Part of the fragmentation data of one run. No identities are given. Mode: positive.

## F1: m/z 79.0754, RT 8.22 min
61.011;346
62.019;86
62.990;36
63.998;999

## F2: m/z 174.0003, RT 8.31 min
80.945;13
116.966;124
117.966;49
130.982;80
131.954;56
131.982;69
132.081;45
144.998;30
145.997;68
156.998;10
157.997;41
159.013;150
159.105;13
159.985;102
160.014;999

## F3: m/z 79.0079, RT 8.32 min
61.011;346
62.019;84
62.990;35
63.998;999

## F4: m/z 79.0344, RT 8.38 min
61.011;346
62.019;89
62.990;34
63.998;999

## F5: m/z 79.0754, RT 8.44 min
61.011;337
62.019;81
62.990;34
63.998;999

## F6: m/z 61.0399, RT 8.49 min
59.935;6
61.011;679
61.029;285
61.040;999
61.065;505
61.084;213

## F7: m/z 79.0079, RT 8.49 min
61.011;347
62.019;85
62.990;36
63.998;999

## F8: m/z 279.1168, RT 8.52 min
57.070;20
83.086;10
86.097;12
95.086;12
127.044;11
127.073;999
149.023;156
153.052;562
181.054;97
213.793;12
223.075;18
224.899;10
224.935;17
233.118;18
236.956;79
237.005;10
250.971;20
252.930;73
261.124;17
266.946;17
279.119;23

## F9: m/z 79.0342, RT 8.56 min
61.011;339
62.019;82
62.990;37
63.998;999

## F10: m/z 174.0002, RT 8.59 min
80.945;12
116.966;124
117.966;50
130.982;81
131.953;56
131.982;70
132.081;37
144.998;31
145.997;65
157.997;45
159.013;153
159.985;98
160.014;999

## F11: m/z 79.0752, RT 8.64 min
61.011;336
62.019;84
62.990;33
63.998;999

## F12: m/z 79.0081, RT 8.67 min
61.011;343
62.019;82
62.990;36
63.998;999

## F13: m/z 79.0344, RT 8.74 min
61.011;347
62.019;88
62.990;36
63.998;999

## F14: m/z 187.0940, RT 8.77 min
80.945;75
88.022;32
98.956;23
116.966;205
126.987;12
130.982;187
131.086;25
131.953;60
140.940;15
142.982;17
144.014;13
144.961;46
144.998;744
145.101;58
145.969;12
146.977;18
154.982;101
156.997;19
159.013;60
159.071;15
159.081;25
159.117;39
159.985;41
168.998;11
172.993;972
173.029;16
175.008;10
187.095;999

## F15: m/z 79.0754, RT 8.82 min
61.011;341
62.019;85
62.990;35
63.998;999

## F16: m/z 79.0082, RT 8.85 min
61.011;347
62.019;85
62.990;38
63.998;999

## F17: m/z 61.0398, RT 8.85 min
61.011;603
61.029;190
61.040;999
61.065;410
61.084;193

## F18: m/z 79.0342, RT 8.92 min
61.011;341
62.019;82
62.990;36
63.998;999

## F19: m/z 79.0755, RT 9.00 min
61.011;348
62.019;86
62.990;37
63.998;999

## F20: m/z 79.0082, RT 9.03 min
61.011;346
62.019;83
62.990;36
63.998;999

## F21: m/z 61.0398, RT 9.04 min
61.011;719
61.029;221
61.040;999
61.065;679
61.084;270

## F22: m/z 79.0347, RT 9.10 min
61.011;345
62.019;83
62.990;37
63.998;999

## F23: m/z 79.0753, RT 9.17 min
61.011;339
62.019;82
62.990;34
63.998;999

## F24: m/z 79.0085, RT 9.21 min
61.011;343
62.019;83
62.990;37
63.998;999

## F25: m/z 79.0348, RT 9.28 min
61.011;344
62.019;86
62.990;38
63.998;999

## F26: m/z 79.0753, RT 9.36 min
61.011;344
62.019;83
62.990;35
63.998;999

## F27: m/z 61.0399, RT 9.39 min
61.011;923
61.029;228
61.040;999
61.065;891
61.084;350

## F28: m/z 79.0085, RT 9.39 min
61.011;344
62.019;84
62.990;36
63.998;999

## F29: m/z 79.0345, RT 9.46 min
61.011;345
62.019;84
62.990;35
63.998;999

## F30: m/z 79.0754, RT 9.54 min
61.011;345
62.019;84
62.990;37
63.998;999

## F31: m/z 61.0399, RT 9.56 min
61.011;769
61.029;201
61.040;999
61.065;858
61.084;322

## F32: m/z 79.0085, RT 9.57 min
61.011;343
62.019;86
62.990;37
63.998;999

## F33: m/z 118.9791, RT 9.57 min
56.942;45
72.937;44
79.054;33
86.953;13
90.948;84
91.054;999
102.948;35
103.054;15
104.964;165
108.959;22
117.070;46

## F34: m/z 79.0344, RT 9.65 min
61.011;341
62.019;87
62.990;37
63.998;999

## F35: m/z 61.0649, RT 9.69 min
61.011;834
61.029;209
61.040;940
61.065;999
61.084;312

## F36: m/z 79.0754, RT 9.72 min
61.011;340
62.019;82
62.990;34
63.998;999

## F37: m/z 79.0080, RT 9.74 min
61.011;350
62.019;86
62.990;36
63.998;999

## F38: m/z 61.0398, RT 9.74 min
61.011;833
61.029;187
61.040;937
61.065;999
61.084;330

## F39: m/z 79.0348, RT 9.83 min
61.011;342
62.019;83
62.990;34
63.998;999

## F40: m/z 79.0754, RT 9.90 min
61.011;338
62.019;86
62.990;35
63.998;999

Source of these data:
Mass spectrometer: Q Exactive HF
Setting: river, Luxembourg monitoring
Method: LC-HRMS Q Exactive HF, positive mode
Material: river surface water
Extract: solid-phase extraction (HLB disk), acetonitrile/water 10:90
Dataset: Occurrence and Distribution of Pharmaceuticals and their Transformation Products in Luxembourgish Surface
